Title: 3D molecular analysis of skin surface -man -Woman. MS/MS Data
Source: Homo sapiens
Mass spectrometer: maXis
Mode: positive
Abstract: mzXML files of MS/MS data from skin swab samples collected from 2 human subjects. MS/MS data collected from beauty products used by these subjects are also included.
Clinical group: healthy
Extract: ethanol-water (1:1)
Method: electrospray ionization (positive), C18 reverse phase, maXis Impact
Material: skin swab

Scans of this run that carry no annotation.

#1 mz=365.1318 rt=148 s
[125.8382] 12
[137.0561] 14
[145.8660] 11
[155.9381] 11
[201.7877] 10
[222.9165] 11
[300.1864] 13
[317.0665] 13
[327.0389] 6
[341.2310] 10
[361.1658] 7
[365.1338] 100

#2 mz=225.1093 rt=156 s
[98.0937] 19
[111.8428] 14
[118.9533] 18
[149.0540] 24
[158.9650] 13
[163.9828] 17
[183.1059] 20
[200.9912] 8
[204.0218] 27
[206.1596] 24
[206.8489] 16
[208.0960] 24
[209.1511] 16
[223.0959] 66
[225.1067] 100

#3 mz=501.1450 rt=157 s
[166.9707] 50
[223.0859] 62
[243.1503] 26
[258.0617] 100
[277.0953] 74
[287.0060] 72
[299.1597] 48
[313.0603] 40
[365.1199] 68
[395.9596] 94
[412.0452] 90
[412.1502] 68
[473.0829] 88
[495.2286] 100

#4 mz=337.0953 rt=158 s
[208.1073] 75
[212.0973] 73
[225.1149] 85
[238.0408] 71
[258.1095] 94
[259.0184] 100
[265.0076] 75
[280.9684] 65
[281.0986] 92
[291.9465] 65
[321.2337] 42
[329.2019] 38
[335.1038] 85
[335.1730] 42

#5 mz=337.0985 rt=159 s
[160.0559] 72
[181.0191] 45
[181.0485] 54
[191.1014] 61
[194.1039] 40
[207.0922] 52
[225.1076] 66
[233.1012] 61
[248.0730] 69
[252.0697] 100
[257.2405] 36
[272.9790] 61
[293.0359] 49
[295.0085] 51
[317.0487] 52
[317.2472] 58
[331.7058] 39
[332.3259] 27
[335.1657] 27

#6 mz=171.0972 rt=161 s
[84.9871] 26
[98.9748] 24
[109.0295] 10
[120.1393] 28
[126.0303] 27
[130.0049] 32
[132.0028] 30
[140.9749] 27
[141.0576] 58
[141.1357] 5
[154.9726] 31
[155.1089] 36
[156.1195] 29
[156.8988] 15
[169.0506] 47
[169.0836] 38
[171.0996] 100

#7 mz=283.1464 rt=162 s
[133.1004] 73
[136.0837] 75
[159.0000] 40
[167.0631] 68
[173.1320] 82
[175.0069] 33
[201.0191] 72
[217.1210] 73
[222.9668] 88
[224.9744] 73
[225.0520] 48
[242.0619] 73
[247.1212] 57
[247.2390] 53
[249.0638] 65
[257.0616] 72
[257.2243] 55
[259.0471] 63
[264.0848] 55
[265.1241] 38
[281.1368] 100

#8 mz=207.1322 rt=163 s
[97.0614] 49
[105.0655] 43
[119.0487] 56
[123.0892] 46
[125.9855] 52
[151.0775] 29
[160.9686] 47
[165.0114] 56
[169.0835] 100
[185.1095] 11
[187.0943] 41
[189.9721] 43
[205.0948] 55

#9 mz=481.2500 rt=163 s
[98.8619] 50
[110.0752] 51
[113.0647] 33
[139.0437] 42
[147.0389] 32
[179.0693] 57
[209.0875] 61
[223.0916] 40
[225.1087] 38
[227.0960] 41
[230.0570] 44
[233.0919] 29
[238.1174] 28
[245.1435] 43
[250.0826] 43
[251.1192] 38
[267.1144] 32
[269.1449] 40
[279.1829] 33
[281.1084] 100
[281.1342] 36
[283.1557] 44
[300.1240] 37
[341.2232] 34
[370.0483] 43
[371.0210] 34
[386.0922] 42
[401.0728] 41
[414.2576] 37
[419.1821] 31
[431.0210] 35
[444.1525] 50
[478.2306] 32
[478.7487] 47
[479.1756] 31
[479.7465] 40

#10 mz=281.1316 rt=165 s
[99.0422] 33
[139.0767] 31
[170.0219] 37
[177.1120] 36
[186.0832] 30
[187.9586] 40
[191.0767] 34
[192.0767] 38
[221.0838] 29
[221.1045] 36
[223.0935] 31
[223.1602] 16
[223.2018] 9
[234.0869] 41
[251.0817] 16
[259.0634] 42
[265.1341] 30
[279.1101] 39
[279.1533] 32
[281.1320] 100

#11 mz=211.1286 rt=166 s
[108.9444] 47
[149.0540] 46
[150.0983] 37
[151.1168] 53
[153.0880] 100
[163.0335] 44
[187.9940] 53
[193.1568] 53
[195.1175] 61
[209.0791] 65

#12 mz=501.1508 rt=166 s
[177.1067] 18
[211.0003] 20
[223.0235] 14
[239.1263] 26
[239.9580] 15
[271.1014] 30
[283.1214] 25
[285.1713] 13
[307.1789] 19
[314.9543] 3
[326.1398] 21
[337.1110] 13
[348.8470] 9
[382.0400] 17
[405.1815] 11
[427.0186] 15
[436.8095] 10
[447.5194] 15
[458.7682] 5
[461.0433] 22
[461.3040] 5
[491.0386] 8
[495.5654] 14
[499.1964] 17
[499.2275] 17
[501.1556] 100

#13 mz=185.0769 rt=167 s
[91.0532] 37
[92.0511] 57
[97.9656] 46
[105.0697] 42
[110.0399] 31
[113.1009] 49
[117.9309] 43
[120.0848] 40
[125.0580] 49
[125.9857] 39
[127.0469] 30
[141.9593] 88
[142.9600] 40
[143.9958] 37
[145.1123] 36
[150.8845] 36
[151.0728] 36
[153.0560] 44
[155.0645] 35
[157.0885] 38
[159.9704] 43
[160.0510] 48
[169.0838] 43
[183.0547] 41
[183.1022] 100

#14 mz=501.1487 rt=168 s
[106.8480] 6
[176.9716] 10
[181.0459] 11
[184.0767] 11
[223.0919] 9
[234.0686] 8
[241.1032] 15
[241.1393] 13
[277.1152] 20
[305.1276] 3
[313.2716] 8
[324.3665] 3
[327.0174] 8
[335.1149] 2
[340.0959] 13
[370.1210] 10
[382.9352] 15
[387.1259] 12
[391.0125] 13
[410.1283] 13
[431.9642] 9
[452.2307] 18
[460.0907] 16
[461.1330] 11
[499.1563] 11
[501.1546] 100

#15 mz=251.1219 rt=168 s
[114.9648] 17
[128.0651] 21
[133.0684] 18
[174.0658] 15
[193.1209] 7
[207.0207] 18
[207.1324] 18
[209.0446] 20
[212.2221] 3
[221.1015] 20
[232.0727] 17
[233.2289] 12
[235.1295] 5
[249.0453] 15
[249.1140] 17
[249.1461] 12
[251.1238] 100

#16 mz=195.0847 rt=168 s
[110.0712] 61
[117.0636] 35
[135.0549] 40
[138.0630] 54
[148.0909] 19
[151.0439] 42
[152.1168] 34
[165.1292] 31
[169.0863] 33
[176.0699] 28
[177.0934] 43
[179.0669] 27
[193.0794] 34
[195.0858] 100

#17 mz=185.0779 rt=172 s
[88.9290] 25
[97.9674] 16
[108.0693] 23
[109.0357] 16
[113.0541] 16
[117.0354] 20
[117.9613] 19
[125.0597] 18
[125.9855] 17
[128.9494] 19
[141.9608] 39
[143.9300] 25
[145.1000] 22
[148.9444] 24
[149.0951] 30
[151.0383] 18
[153.0546] 83
[154.0593] 18
[155.1014] 16
[158.2053] 22
[160.0784] 27
[160.9585] 16
[165.0676] 17
[166.9550] 17
[167.1050] 26
[169.0550] 28
[169.0862] 11
[171.0614] 19
[172.9696] 18
[178.0639] 19
[183.0813] 23
[183.0992] 40
[183.1433] 30
[185.0801] 100

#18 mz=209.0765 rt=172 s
[105.0695] 43
[119.0965] 52
[123.1134] 39
[127.9749] 42
[135.0801] 100
[149.0538] 36
[151.0359] 43
[151.0836] 5
[151.1166] 45
[169.9776] 52
[179.0293] 53
[192.1040] 52
[193.1206] 39
[193.8653] 21
[194.1509] 18
[195.1394] 42
[206.0964] 37
[207.0948] 90
[209.0771] 93

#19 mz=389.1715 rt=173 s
[107.0825] 18
[113.0435] 27
[123.0803] 17
[133.0498] 19
[141.9478] 17
[147.1161] 20
[148.0858] 23
[149.0197] 19
[151.0750] 19
[162.1095] 23
[167.0347] 17
[205.1004] 15
[227.0959] 13
[234.9339] 17
[268.0683] 25
[274.0782] 23
[286.1060] 14
[300.1170] 6
[301.1696] 19
[320.1178] 25
[325.6685] 11
[326.2938] 22
[330.2208] 17
[355.0785] 11
[359.2500] 15
[368.1587] 15
[369.7797] 13
[370.1396] 6
[371.1320] 20
[371.2125] 3
[371.8033] 6
[372.2294] 15
[387.1761] 17
[389.1755] 100

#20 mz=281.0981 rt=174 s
[110.9750] 41
[112.9568] 48
[118.0431] 52
[120.0803] 48
[141.0883] 36
[164.0768] 57
[165.0752] 11
[173.0219] 60
[179.1758] 50
[183.0921] 43
[197.0821] 48
[209.0788] 51
[219.0667] 41
[221.0893] 52
[223.0963] 56
[229.1190] 19
[233.1070] 20
[234.1657] 57
[243.0134] 33
[244.0322] 44
[245.2276] 66
[248.1411] 46
[251.1223] 49
[252.1042] 18
[259.0598] 64
[261.1366] 46
[263.0888] 44
[265.1417] 37
[267.2347] 28
[268.0748] 66
[279.0830] 53
[279.1263] 100
[279.1628] 32

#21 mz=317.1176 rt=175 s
[97.0281] 26
[112.0154] 30
[114.9562] 28
[122.0338] 26
[125.0646] 27
[136.0475] 36
[137.0234] 34
[142.1211] 38
[147.0462] 30
[149.0600] 63
[179.0375] 38
[182.0590] 56
[182.0918] 66
[185.0852] 29
[194.0661] 31
[197.0839] 33
[201.0870] 31
[205.0521] 35
[209.0783] 100
[219.1288] 30
[223.1006] 52
[227.0898] 41
[235.0952] 30
[235.1324] 29
[251.1257] 35
[259.0664] 26
[262.9863] 28
[263.0901] 28
[267.1568] 28
[274.0817] 28
[281.0985] 28
[281.1089] 27
[282.1148] 34
[282.1708] 26
[315.1342] 30
[315.1748] 26

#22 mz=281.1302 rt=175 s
[103.9769] 32
[109.0648] 52
[111.0820] 71
[111.8511] 61
[117.0549] 65
[119.0835] 44
[121.0310] 75
[123.0451] 23
[123.0826] 52
[139.1118] 43
[142.0428] 61
[145.0570] 51
[153.1223] 32
[154.9627] 44
[158.0578] 48
[179.1040] 48
[190.0270] 58
[190.0600] 52
[191.7953] 25
[197.1298] 42
[198.0895] 48
[203.0845] 34
[218.1047] 48
[220.0903] 53
[227.0841] 52
[237.0407] 25
[240.7662] 39
[243.2340] 70
[248.0786] 65
[251.1351] 49
[259.0664] 100
[261.1401] 42
[265.1421] 58
[266.0389] 30
[279.1223] 74
[281.1332] 66

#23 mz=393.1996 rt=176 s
[85.0881] 26
[121.0311] 76
[149.0224] 25
[182.0785] 60
[195.0980] 40
[209.0820] 69
[223.1335] 50
[224.0710] 76
[227.7807] 21
[251.0911] 25
[275.0582] 100
[276.1519] 81
[281.1388] 57
[282.0573] 84
[295.1728] 65
[309.1670] 40
[311.1720] 46
[313.2610] 35
[327.1325] 44
[329.1765] 56
[344.3559] 63
[352.0626] 54
[361.4231] 98
[368.1516] 60
[377.1577] 21
[381.1340] 50
[381.2467] 72
[388.4428] 24

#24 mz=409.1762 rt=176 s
[98.9788] 53
[124.0429] 70
[131.0670] 72
[141.0625] 84
[172.1019] 83
[181.0486] 80
[209.0762] 88
[233.0709] 62
[239.1200] 69
[240.0350] 73
[241.1433] 56
[251.1448] 58
[266.9814] 30
[271.1145] 50
[277.1020] 75
[278.1641] 100
[296.0728] 59
[305.1867] 53
[309.0130] 59
[338.8929] 38
[342.2686] 64
[354.0934] 45
[364.1830] 69
[365.1142] 75
[365.1408] 56
[369.0993] 58
[371.1556] 23
[373.1830] 73
[375.2390] 66
[391.1818] 62
[395.1837] 22
[404.2244] 62
[406.2197] 75
[407.1508] 66
[407.1574] 64
[407.2148] 58

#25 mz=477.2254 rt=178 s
[120.0849] 34
[173.9792] 25
[174.1000] 16
[186.1212] 31
[186.8959] 26
[197.0853] 31
[206.0396] 26
[247.0892] 19
[251.1339] 50
[254.7440] 17
[271.0851] 29
[276.1619] 25
[287.1073] 26
[295.1694] 21
[295.2002] 26
[315.1204] 21
[329.1661] 30
[359.2394] 8
[369.6503] 28
[379.4108] 30
[383.1418] 26
[393.1566] 28
[417.0826] 18
[457.1412] 31
[459.2650] 23
[459.2980] 27
[460.2729] 37
[468.8802] 25
[475.1199] 18
[475.2240] 5
[475.3499] 18
[477.2256] 100

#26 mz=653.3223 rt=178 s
[112.1124] 57
[137.0561] 67
[182.0570] 57
[219.0878] 51
[265.1439] 69
[303.1076] 64
[310.1267] 87
[324.1515] 67
[337.1073] 100
[341.1980] 57
[343.2120] 90
[351.1819] 81
[357.1620] 63
[365.2018] 49
[371.0484] 60
[385.1430] 61
[399.1345] 49
[409.1415] 60
[409.1817] 52
[420.1572] 67
[421.2145] 52
[433.1524] 93
[435.9696] 54
[437.1549] 55
[457.0391] 64
[467.2137] 85
[493.1270] 54
[501.1283] 49
[509.2479] 49
[521.2655] 55
[527.0710] 69
[535.3143] 64
[607.2073] 61
[610.0553] 81
[618.0156] 49
[651.3428] 76

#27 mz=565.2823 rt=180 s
[141.0625] 14
[163.8758] 13
[189.0928] 14
[211.0986] 12
[219.0701] 14
[251.1227] 24
[253.1296] 12
[259.1532] 16
[273.0648] 12
[281.1345] 13
[301.0872] 12
[307.1027] 12
[323.1422] 14
[325.1620] 14
[337.1088] 25
[337.1914] 15
[341.2017] 14
[352.2158] 14
[365.1302] 13
[367.1381] 14
[369.1147] 13
[388.1448] 15
[409.7254] 17
[414.1246] 14
[452.2519] 13
[495.2198] 13
[503.5863] 18
[507.6187] 12
[515.2662] 14
[521.1564] 13
[555.7027] 17
[563.0463] 15
[563.1646] 22
[563.1979] 23
[563.5045] 14
[565.2791] 100

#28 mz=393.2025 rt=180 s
[121.0903] 61
[123.1026] 49
[138.0927] 57
[149.0249] 52
[155.1314] 55
[165.0986] 51
[169.8741] 50
[182.0810] 62
[209.0697] 49
[213.1568] 44
[219.1114] 62
[220.0934] 55
[230.1117] 60
[258.1641] 49
[267.0791] 46
[268.0818] 51
[269.0571] 49
[270.9671] 50
[280.8220] 55
[281.1322] 48
[304.1411] 50
[307.1406] 48
[327.1902] 46
[335.8879] 56
[350.1755] 100
[350.7009] 57
[357.3933] 44
[359.1187] 51
[362.9232] 62
[363.1204] 78
[365.7231] 45
[367.1519] 46
[368.7325] 51
[381.0875] 45
[386.1476] 50
[390.1158] 44

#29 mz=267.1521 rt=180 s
[86.9748] 23
[93.9630] 11
[101.0630] 19
[103.0516] 17
[107.0457] 14
[115.0524] 20
[116.0644] 16
[118.8731] 15
[125.0581] 17
[128.0629] 17
[130.9759] 15
[133.0845] 20
[141.9315] 16
[144.0592] 17
[145.0647] 24
[149.0249] 12
[159.0881] 23
[160.0560] 17
[161.1002] 15
[170.0687] 16
[183.1032] 19
[187.0728] 16
[191.0988] 12
[193.0684] 21
[204.0816] 11
[205.0922] 20
[209.1171] 23
[221.1105] 16
[230.0906] 18
[235.7557] 14
[249.1112] 67
[250.1145] 12
[251.0849] 17
[265.1028] 18
[265.1422] 12
[267.1547] 100

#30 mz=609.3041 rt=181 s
[82.1146] 28
[142.1877] 26
[149.1026] 15
[208.1047] 19
[225.1449] 16
[238.0195] 21
[254.0520] 17
[267.1148] 18
[267.1571] 18
[267.1799] 21
[279.1301] 15
[283.1449] 33
[304.1168] 23
[309.1391] 18
[323.1466] 21
[341.0032] 14
[355.2180] 22
[365.1418] 65
[365.2094] 14
[366.1229] 18
[366.1495] 20
[367.1519] 17
[382.0595] 17
[394.2190] 19
[454.6636] 23
[462.0996] 21
[471.1888] 28
[489.2320] 24
[491.1049] 25
[494.8789] 16
[519.0367] 17
[568.2961] 24
[594.8524] 18
[604.2632] 15
[606.2162] 18
[609.3077] 100

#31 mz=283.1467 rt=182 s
[77.0740] 12
[95.0446] 8
[95.0854] 7
[110.0671] 11
[118.1321] 9
[119.9432] 11
[120.0827] 9
[125.8897] 8
[139.1167] 8
[164.0722] 10
[165.0833] 14
[166.0925] 11
[177.1572] 11
[184.0229] 8
[184.9583] 13
[224.0593] 11
[226.8386] 11
[236.8879] 9
[237.1484] 12
[242.1460] 14
[243.2406] 12
[244.2256] 18
[247.2351] 13
[249.1492] 10
[251.0841] 17
[265.1418] 25
[267.1591] 14
[267.9582] 8
[268.0820] 9
[277.0525] 8
[280.1521] 11
[281.0556] 8
[281.1353] 37
[283.1508] 100

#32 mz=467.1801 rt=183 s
[153.1274] 73
[207.0723] 39
[209.0763] 59
[212.1381] 59
[217.0891] 61
[229.1496] 50
[233.0558] 58
[234.0901] 58
[242.1428] 47
[243.0884] 41
[247.0861] 45
[251.1260] 44
[254.1345] 47
[254.7504] 44
[265.1375] 100
[266.1399] 45
[269.9165] 89
[271.0163] 51
[281.1356] 44
[282.1310] 77
[283.1114] 45
[284.1472] 39
[285.0907] 68
[302.6816] 48
[323.1418] 53
[376.1960] 56
[390.0766] 56
[391.0678] 45
[391.4103] 88
[400.1731] 61
[418.0547] 73
[421.0104] 41
[428.1464] 64
[436.5351] 83
[465.0309] 58
[465.1982] 48

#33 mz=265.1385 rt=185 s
[111.0401] 35
[113.8429] 50
[117.0657] 47
[121.0267] 37
[128.0586] 39
[130.0708] 44
[135.0155] 49
[150.0348] 36
[151.0728] 45
[152.1143] 54
[161.0067] 30
[162.1350] 58
[169.0863] 41
[171.0850] 31
[171.1735] 27
[173.0614] 47
[175.0413] 43
[175.0755] 49
[177.1702] 65
[187.0809] 46
[192.0408] 35
[192.0794] 59
[208.1103] 33
[209.1193] 27
[209.1769] 39
[217.1270] 31
[243.0758] 38
[244.8353] 49
[249.0798] 32
[249.1107] 77
[250.1363] 49
[251.2141] 24
[263.0898] 80
[263.1123] 32
[263.1349] 47
[265.1422] 100

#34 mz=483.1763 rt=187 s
[91.0532] 24
[120.0826] 32
[123.0473] 24
[136.0049] 27
[139.0697] 37
[157.0660] 37
[164.9809] 31
[181.0532] 38
[187.0728] 30
[193.0268] 32
[205.0636] 32
[223.0621] 27
[225.0971] 40
[249.1049] 31
[250.0703] 48
[266.1137] 26
[267.1180] 28
[267.1472] 30
[279.1699] 23
[280.1385] 25
[283.1380] 27
[289.0733] 37
[300.0899] 23
[301.2979] 30
[320.0720] 30
[323.1631] 30
[342.0698] 26
[343.1123] 32
[379.1122] 44
[398.1488] 30
[414.1244] 45
[454.5149] 25
[466.8522] 27
[475.5146] 38
[479.3548] 44
[481.2584] 100

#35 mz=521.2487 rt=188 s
[97.0674] 9
[138.0622] 10
[161.0597] 9
[209.0503] 11
[219.0936] 9
[221.1133] 13
[221.1370] 13
[239.1077] 13
[255.2651] 10
[265.1438] 8
[267.1555] 9
[279.1233] 9
[281.1321] 9
[281.1554] 14
[283.1480] 7
[283.1815] 12
[303.7592] 11
[305.1345] 9
[328.9602] 8
[337.1108] 9
[345.1356] 8
[345.2281] 10
[361.1506] 11
[378.0820] 9
[381.1650] 8
[394.1437] 7
[482.4580] 13
[498.4938] 11
[499.1562] 7
[503.2977] 26
[503.3294] 12
[504.3010] 8
[512.6534] 7
[515.6049] 9
[519.1713] 12
[521.2559] 100

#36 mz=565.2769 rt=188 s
[121.1011] 23
[133.0844] 20
[181.0459] 20
[222.0288] 20
[239.0646] 22
[265.1340] 20
[267.1147] 20
[267.1635] 29
[268.1664] 22
[281.1391] 36
[283.1011] 21
[283.1447] 19
[297.1765] 24
[300.0381] 27
[301.0975] 21
[302.0168] 21
[318.9512] 26
[321.1395] 21
[323.1164] 23
[323.1497] 19
[332.1228] 27
[353.1875] 24
[361.1733] 21
[365.1217] 22
[366.2521] 23
[393.2235] 19
[444.8915] 26
[459.2670] 20
[480.6716] 19
[481.0994] 24
[486.7563] 21
[532.6648] 33
[543.1527] 26
[557.7735] 25
[563.1533] 23
[565.2791] 100

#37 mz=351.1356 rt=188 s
[117.0679] 78
[117.0980] 69
[119.0119] 61
[147.0801] 100
[149.0758] 88
[160.0534] 57
[166.9964] 84
[187.9585] 55
[193.0572] 88
[193.0766] 71
[245.1157] 71
[247.0484] 80
[261.1209] 71
[265.0044] 71
[299.2112] 69
[303.1386] 45
[321.0983] 63
[334.7141] 57
[349.1926] 94

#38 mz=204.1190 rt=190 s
[104.1291] 17
[115.0544] 23
[127.9007] 9
[132.1011] 25
[147.0655] 29
[158.1167] 100
[160.1314] 23
[167.0400] 16
[176.7862] 3
[183.9656] 21

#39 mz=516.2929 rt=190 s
[87.8885] 14
[98.9510] 12
[111.0422] 13
[119.0726] 10
[125.0601] 9
[172.0730] 11
[178.1225] 12
[220.0401] 9
[221.1517] 11
[238.0623] 9
[239.1568] 12
[240.0502] 11
[261.1389] 14
[269.0437] 14
[273.1237] 8
[283.1577] 9
[307.0879] 14
[327.0927] 12
[337.1106] 22
[359.1409] 9
[376.1028] 15
[391.1303] 14
[416.1107] 11
[423.1198] 13
[429.1513] 10
[437.2459] 9
[438.7122] 10
[455.2460] 10
[482.8775] 14
[491.6866] 12
[499.2779] 100
[499.5650] 10
[500.2742] 32
[500.5620] 8
[501.7963] 14
[503.2993] 9

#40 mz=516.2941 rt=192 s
[110.8661] 15
[129.1056] 21
[177.0563] 16
[177.1093] 16
[196.0583] 20
[217.1153] 30
[248.1665] 16
[265.1438] 19
[271.1143] 17
[272.1149] 18
[279.1034] 22
[281.1254] 15
[285.0637] 27
[305.1623] 18
[316.1811] 21
[323.9686] 21
[344.1085] 17
[349.1964] 16
[371.0942] 15
[380.1786] 17
[382.0165] 16
[425.8922] 20
[428.1750] 15
[455.2524] 15
[456.2563] 15
[459.8814] 24
[467.1619] 18
[491.1266] 22
[498.1295] 16
[499.2699] 100
[500.1394] 21
[500.2764] 45
[501.2790] 15
[514.2545] 17
[514.7511] 17
[516.2982] 41
